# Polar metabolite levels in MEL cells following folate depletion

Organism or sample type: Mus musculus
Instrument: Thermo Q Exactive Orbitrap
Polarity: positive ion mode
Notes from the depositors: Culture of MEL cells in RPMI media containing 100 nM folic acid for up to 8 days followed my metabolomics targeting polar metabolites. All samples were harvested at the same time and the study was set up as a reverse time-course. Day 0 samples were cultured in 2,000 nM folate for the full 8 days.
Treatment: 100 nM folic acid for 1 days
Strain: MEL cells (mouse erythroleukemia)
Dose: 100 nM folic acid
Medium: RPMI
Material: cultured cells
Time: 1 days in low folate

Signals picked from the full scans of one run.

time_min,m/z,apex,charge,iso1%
8.67,192.050,7.8e6,-,-
8.67,225.072,1.5e6,1,7
8.67,146.045,1.3e6,-,-
8.67,208.045,9.4e5,-,-
8.67,190.035,8.5e5,1,7
8.71,274.092,1.5e6,-,-
8.71,276.191,1.2e6,1,12
8.71,148.060,8.2e5,-,-
8.75,302.070,1.6e6,1,5
8.77,283.049,8.8e5,-,-
8.79,338.050,3.1e6,-,-
8.79,177.043,1.3e6,-,-
8.79,179.040,1.2e6,-,-
8.79,342.044,1.1e6,-,-
8.79,287.043,1.1e6,-,-
8.80,285.047,1.4e6,-,-
8.82,198.097,1.6e7,1,7
8.82,713.066,1.1e7,1,8
8.82,711.069,8.7e6,-,-
8.82,717.060,5.1e6,-,-
8.82,709.072,4.3e6,-,-
8.82,180.087,4.0e6,-,-
8.82,340.047,2.5e6,-,-
8.82,719.057,2.0e6,-,-
8.82,336.053,1.7e6,-,-
8.82,446.053,1.5e6,-,-
8.82,310.113,1.4e6,1,20
8.82,444.056,1.3e6,-,-
8.82,145.050,1.1e6,-,-
8.82,707.075,1.1e6,-,-
8.86,132.066,5.7e7,-,-
8.86,156.077,2.4e7,1,7
8.86,120.066,1.2e7,-,-
8.86,125.076,5.2e6,-,-
8.86,380.112,2.8e6,1,15
8.86,203.053,2.6e6,-,-
8.86,338.341,2.2e6,1,22
8.86,269.094,1.5e6,-,-
8.86,448.050,1.3e6,-,-
8.86,110.071,1.1e6,-,-
8.86,102.055,9.6e5,-,-
8.86,393.050,9.2e5,-,-
8.86,497.060,9.2e5,-,-
8.86,391.053,9.1e5,-,-
8.86,501.053,8.1e5,-,-
8.88,439.064,1.0e6,-,-
8.90,165.088,1.8e7,-,-
8.90,441.162,1.0e7,1,21
8.90,258.091,4.9e6,-,-
8.90,440.061,4.0e6,1,14
8.90,125.000,3.7e6,-,-
8.90,184.073,2.7e6,-,-
8.90,86.060,2.7e6,-,-
8.90,258.219,2.3e6,-,-
8.90,257.996,1.8e6,-,-
8.90,258.132,1.7e6,-,-
8.90,251.124,1.6e6,-,-
8.90,118.079,1.5e6,-,-
8.90,258.083,1.5e6,-,-
8.90,164.085,9.6e5,-,-
8.90,304.586,8.4e5,-,-
8.92,336.087,1.0e7,1,9
8.92,446.159,8.1e6,1,18
8.92,445.162,2.2e6,-,-
8.92,458.123,1.3e6,1,19
8.92,305.083,1.0e6,-,-
8.92,261.167,8.1e5,-,-
8.94,258.110,1.6e9,1,9
8.94,515.213,1.6e7,1,19
8.94,262.102,1.5e7,2,16
8.94,104.107,4.6e6,-,-
8.94,259.107,4.5e6,-,-
8.94,283.109,3.5e6,1,11
8.94,261.604,3.3e6,-,-
8.94,523.198,3.2e6,1,16
8.94,397.153,1.8e6,1,16
8.94,132.077,1.5e6,-,-
8.94,98.984,1.1e6,-,-
8.94,550.133,1.0e6,-,-
8.95,362.083,2.6e7,1,11
8.95,537.195,5.3e6,1,17
8.95,526.198,1.4e6,2,35
8.97,280.092,1.6e7,1,9
8.97,284.106,1.5e7,1,7
8.97,361.087,6.1e6,-,-
8.97,296.065,3.5e6,-,-
8.97,115.123,9.2e5,-,-
8.97,768.121,9.0e5,1,38
9.01,132.065,1.1e8,1,5
9.05,90.055,2.5e7,1,4
9.05,86.060,4.2e6,-,-
9.05,146.165,4.2e6,1,8
9.05,114.055,2.2e6,-,-
9.09,129.066,1.3e7,1,5
9.09,118.086,5.3e6,-,-
9.09,94.062,1.8e6,-,-
9.12,217.129,4.2e6,1,10
9.12,696.142,8.4e5,1,35
9.16,123.055,1.6e6,-,-
9.20,348.070,8.5e6,1,12
